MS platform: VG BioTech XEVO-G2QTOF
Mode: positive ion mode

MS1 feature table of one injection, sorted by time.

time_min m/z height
5.58 169.977 3.9e2
5.58 159.966 2.7e2
5.59 156.966 3.1e2
5.60 158.002 4.5e2
5.60 171.148 2.7e2
5.61 141.959 4.2e2
5.62 128.951 4.2e2
5.62 199.995 2.8e2
5.62 169.979 3.3e2
5.62 113.965 3.3e2
5.63 171.992 3.6e2
5.63 199.990 3.8e2
5.63 111.522 2.8e2
5.64 128.948 2.7e2
5.65 171.149 2.8e2
5.65 137.987 2.7e2
5.65 141.958 2.9e2
5.65 169.978 2.7e2
5.65 159.967 3.3e2
5.66 154.990 3.0e2
5.66 128.951 3.6e2
5.66 141.960 4.8e2
5.66 191.144 4.6e2
5.66 179.108 2.9e2
5.67 184.986 2.8e2
5.67 130.964 4.4e2
5.67 199.987 4.2e2
5.67 199.991 4.1e2
5.68 184.984 3.8e2
5.68 154.992 2.7e2
5.69 182.983 3.9e2
5.69 130.007 3.1e2
5.69 159.963 2.7e2
5.69 663.261 4.3e2
5.70 171.993 3.3e2
5.71 647.276 3.1e2
5.71 184.985 3.4e2
5.71 169.979 3.0e2
5.72 137.987 2.7e2
5.72 199.987 3.6e2
5.74 113.964 2.9e2
5.74 130.008 3.1e2
5.74 128.949 4.0e2
5.75 182.989 3.7e2
5.75 158.004 3.6e2
5.75 182.985 5.1e2
5.77 181.120 2.7e2
5.77 171.150 3.0e2
5.78 156.967 3.0e2
5.79 113.964 3.2e2
5.79 169.978 3.5e2
5.80 154.990 4.8e2
5.81 110.523 2.8e2
5.81 314.213 2.6e2
5.82 159.963 2.8e2
5.84 199.986 3.5e2
5.85 184.987 2.9e2
5.85 154.989 3.7e2
5.85 158.005 2.9e2
5.86 156.968 2.7e2
5.86 169.975 3.7e2
5.87 159.963 3.1e2
5.87 113.964 3.3e2
5.88 182.988 5.2e2
5.88 199.989 3.6e2
5.88 184.984 3.2e2
5.88 171.993 3.7e2
5.88 113.962 3.2e2
5.89 169.977 4.4e2
5.89 156.967 3.3e2
5.89 159.969 4.0e2
5.90 110.522 2.8e2
5.90 182.985 5.0e2
5.90 128.951 4.8e2
5.90 159.962 2.8e2
5.91 111.520 3.3e2
5.91 154.992 4.3e2
5.91 130.008 2.6e2
5.92 159.966 2.7e2
5.92 184.985 2.9e2
5.92 182.991 2.8e2
5.93 128.950 3.2e2
5.93 141.959 3.4e2
5.93 158.003 3.6e2
5.93 199.989 4.1e2
5.94 111.521 2.7e2
5.94 199.986 3.7e2
5.94 159.963 2.8e2
5.96 159.966 3.6e2
5.96 154.989 3.4e2
5.96 128.951 4.2e2
5.96 154.992 3.9e2
5.96 169.978 4.2e2
5.96 141.957 3.9e2
5.96 112.019 5.3e2
5.97 113.965 4.8e2
5.97 199.989 4.2e2
5.98 182.987 5.1e2
5.99 141.959 4.7e2
5.99 110.518 2.8e2
6.00 171.993 4.2e2
6.01 182.989 4.6e2
6.01 141.957 4.6e2
6.02 158.004 5.5e2
6.02 130.971 2.8e2
6.03 171.993 3.7e2
6.03 156.964 3.0e2
6.03 169.981 2.7e2
6.04 184.985 3.5e2
6.04 159.964 3.7e2
6.05 137.988 5.0e2
6.05 156.967 3.0e2
6.05 141.959 4.9e2
6.05 113.962 3.9e2
6.05 111.521 3.7e2
6.06 130.007 3.2e2
6.06 171.153 2.7e2
6.07 199.991 5.7e2
6.07 158.001 2.9e2
6.08 184.986 4.3e2
6.08 199.987 4.2e2
6.08 110.522 3.3e2
6.09 264.231 3.1e2
6.09 158.003 3.6e2
6.09 219.175 3.2e2
6.10 141.962 4.3e2
6.11 169.978 3.1e2
6.11 171.994 2.9e2
6.13 154.990 4.8e2
6.15 130.009 3.6e2
6.15 159.967 3.5e2
6.15 156.967 3.0e2
6.16 128.951 5.2e2
6.16 171.149 3.1e2
6.17 182.990 3.5e2
6.17 158.003 4.6e2
6.17 169.978 3.1e2
6.18 184.986 3.7e2
6.18 199.990 4.2e2
6.18 182.985 5.3e2
6.19 176.974 2.7e2
6.19 163.040 3.5e2
6.19 113.965 3.3e2
6.20 171.994 3.6e2
6.20 111.521 2.7e2
6.21 199.986 3.8e2
6.22 163.037 3.9e2
6.23 199.990 3.7e2
6.23 158.005 3.2e2
6.24 158.002 3.6e2
6.24 141.957 4.0e2
6.24 184.985 3.8e2
6.25 159.967 3.1e2
6.26 199.985 4.1e2
6.26 226.179 3.4e2
6.26 110.520 2.6e2
6.26 169.978 3.8e2
6.27 109.021 3.4e2
6.27 137.987 3.4e2
6.28 141.959 4.8e2
6.28 226.174 2.8e2
6.29 158.003 3.9e2
6.29 184.986 4.7e2
6.29 111.521 3.4e2
6.30 169.977 3.9e2
6.30 110.521 2.7e2
6.31 128.951 4.9e2
6.31 130.007 2.7e2
6.31 111.524 2.9e2
6.31 154.990 4.1e2
6.32 199.987 5.9e2
6.34 169.977 3.9e2
6.34 111.521 3.4e2
6.36 182.985 5.4e2
6.37 176.971 2.7e2
6.37 141.959 5.8e2
6.38 159.965 2.7e2
6.38 158.005 3.7e2
6.39 113.964 3.3e2
6.39 158.003 3.5e2
6.39 184.983 2.9e2
6.39 159.962 2.8e2
6.39 111.523 3.5e2
6.40 171.993 4.0e2
6.40 156.966 2.8e2
6.41 159.967 3.1e2
6.41 128.953 4.0e2
6.42 182.984 5.2e2
6.42 199.989 4.9e2
6.42 154.989 4.0e2
6.43 111.520 3.6e2
6.43 110.520 2.7e2
6.43 169.978 3.6e2
6.44 141.961 2.7e2
6.44 171.992 4.1e2
6.44 171.149 3.1e2
6.45 156.966 2.7e2
6.45 130.007 2.7e2
6.46 199.986 5.1e2
6.47 110.521 3.7e2
6.48 169.977 3.9e2
6.48 128.950 3.8e2
6.48 184.985 4.3e2
6.49 199.989 3.7e2
6.49 182.986 6.2e2
6.50 159.967 3.6e2
6.50 113.964 3.3e2
6.51 171.992 3.8e2
6.52 128.947 2.8e2
6.53 199.986 5.0e2
6.53 169.977 3.0e2
6.53 199.989 5.8e2
6.54 171.997 2.7e2
6.54 159.964 2.8e2
6.55 128.950 4.6e2
6.55 182.986 5.0e2
6.55 199.986 2.8e2
6.56 159.965 3.4e2
6.56 137.987 3.3e2
6.56 156.964 3.0e2
6.56 141.955 2.9e2
6.57 128.951 4.1e2
6.57 199.991 2.9e2
6.58 199.988 3.4e2
6.59 171.148 2.7e2
6.60 141.955 3.5e2
6.60 171.995 2.7e2
6.61 110.521 3.2e2
6.61 169.977 3.3e2
6.62 154.990 3.3e2
6.62 113.963 3.1e2
6.62 111.521 3.0e2
6.62 199.985 4.3e2
6.63 128.951 4.9e2
6.63 182.986 6.3e2
6.63 159.963 2.7e2
6.65 182.984 5.1e2
6.65 199.988 4.4e2
6.65 110.520 3.2e2
6.65 154.990 5.2e2
6.65 171.991 4.4e2
6.66 156.966 2.7e2
6.67 128.950 4.4e2
6.67 158.002 4.0e2
6.67 110.521 3.4e2
6.67 111.519 2.6e2
6.68 154.987 3.4e2
6.70 171.992 4.5e2
6.70 184.986 3.6e2
6.70 141.959 4.3e2
6.70 159.964 3.0e2
6.71 182.985 6.0e2
6.71 169.976 3.5e2
6.71 130.008 2.8e2
6.72 113.966 3.6e2
6.72 184.990 2.9e2
6.72 171.993 4.3e2
6.73 182.981 3.8e2
6.73 199.989 4.0e2
6.75 141.959 5.6e2
6.76 130.008 2.8e2
6.77 184.986 4.1e2
6.77 158.006 2.6e2
6.77 171.991 3.3e2
6.78 182.985 6.4e2
6.78 169.977 4.1e2
6.78 110.521 2.7e2
6.79 128.951 5.1e2
6.79 171.151 3.1e2
6.79 159.966 2.7e2
6.80 199.988 5.3e2
6.80 184.985 3.4e2
6.81 111.521 3.3e2
6.82 171.990 3.1e2
6.82 171.994 3.4e2
6.82 182.988 3.9e2
6.82 154.990 4.1e2
6.83 169.980 3.0e2
6.83 156.965 2.7e2
6.83 184.985 3.2e2
6.84 176.973 2.9e2
6.85 184.982 2.7e2
6.86 482.228 2.7e2
6.86 159.966 3.1e2
6.86 113.964 3.7e2
6.86 317.048 2.9e2
6.86 171.148 3.2e2
6.86 184.990 2.7e2
6.87 137.987 2.9e2
6.87 127.038 2.7e2
6.87 335.060 4.5e2
6.88 518.107 3.4e2
6.88 231.049 3.3e2
6.88 159.964 2.9e2
6.88 199.988 4.1e2
6.88 182.988 3.1e2
6.88 184.985 4.6e2
6.88 154.988 3.3e2
6.89 171.992 4.2e2
6.89 335.062 5.3e2
6.89 159.965 2.9e2
6.90 169.977 3.9e2
6.90 158.003 4.6e2
6.90 109.024 3.8e2
6.91 482.225 2.7e2
6.91 184.987 3.5e2
6.91 199.985 2.9e2
6.92 182.985 6.0e2
6.92 154.988 4.2e2
6.93 317.051 3.0e2
6.94 137.986 3.1e2
6.94 111.519 2.7e2
6.94 199.988 5.5e2
6.94 171.992 4.0e2
6.95 199.985 3.4e2
6.96 141.958 5.8e2
6.97 111.519 3.3e2
6.97 157.999 3.2e2
6.98 158.004 3.8e2
6.99 184.986 4.4e2
6.99 171.149 2.9e2
6.99 169.979 3.8e2
6.99 182.989 3.6e2
7.00 199.987 4.9e2
7.00 137.986 3.8e2
7.00 113.963 3.5e2
7.01 112.518 2.7e2
7.01 111.520 3.1e2
7.01 156.966 2.6e2
7.01 128.950 4.3e2
7.02 154.989 3.8e2
7.03 154.991 2.6e2
7.03 159.963 3.0e2
7.03 158.000 3.2e2
7.03 141.961 4.6e2
7.03 110.520 4.0e2
7.05 158.002 3.0e2
7.05 176.972 2.9e2
7.05 199.989 4.5e2
7.05 112.518 2.9e2
7.06 110.521 3.1e2
7.06 171.148 2.7e2
7.06 171.994 3.7e2
7.06 193.158 2.7e2
7.06 195.995 2.7e2
7.07 141.958 6.1e2
7.07 182.986 5.7e2
7.07 154.990 5.1e2
7.07 139.987 2.8e2
7.07 130.008 2.9e2
7.08 159.965 3.4e2
7.08 137.987 3.0e2
7.08 236.939 2.7e2
7.09 176.969 3.0e2
7.09 111.523 3.7e2
7.09 110.522 3.0e2
7.10 171.993 4.1e2
7.10 169.977 3.8e2
7.11 128.950 5.1e2
7.11 156.966 2.9e2
7.11 141.956 3.7e2
7.13 184.985 5.3e2
7.13 182.988 3.6e2
7.13 195.994 2.8e2
7.13 186.982 4.4e2
7.13 139.989 2.9e2
7.13 128.952 4.0e2
7.14 228.198 4.2e2
7.15 199.987 3.4e2
7.15 113.017 3.1e2
7.15 234.097 2.8e2
7.17 109.021 3.0e2
7.17 171.995 3.8e2
7.18 112.518 2.8e2
7.18 158.000 2.6e2
7.18 171.148 2.6e2
7.19 113.963 3.8e2
7.19 158.152 2.9e2
7.20 176.975 2.6e2
7.20 182.986 5.7e2
7.20 176.970 2.7e2
7.20 182.985 5.7e2
7.20 169.978 3.5e2
7.21 159.967 3.3e2
7.21 171.147 2.7e2
7.22 130.007 2.8e2
7.22 169.975 2.8e2
7.22 141.959 6.1e2
7.22 158.153 3.7e2
7.23 159.967 3.2e2
7.23 111.521 3.7e2
7.24 184.987 6.3e2
7.24 158.003 3.8e2
7.24 171.149 3.1e2
7.24 109.023 2.7e2
7.25 184.983 3.5e2
7.26 128.951 4.1e2
7.26 112.516 2.7e2
7.26 111.519 3.0e2
7.27 110.521 2.9e2
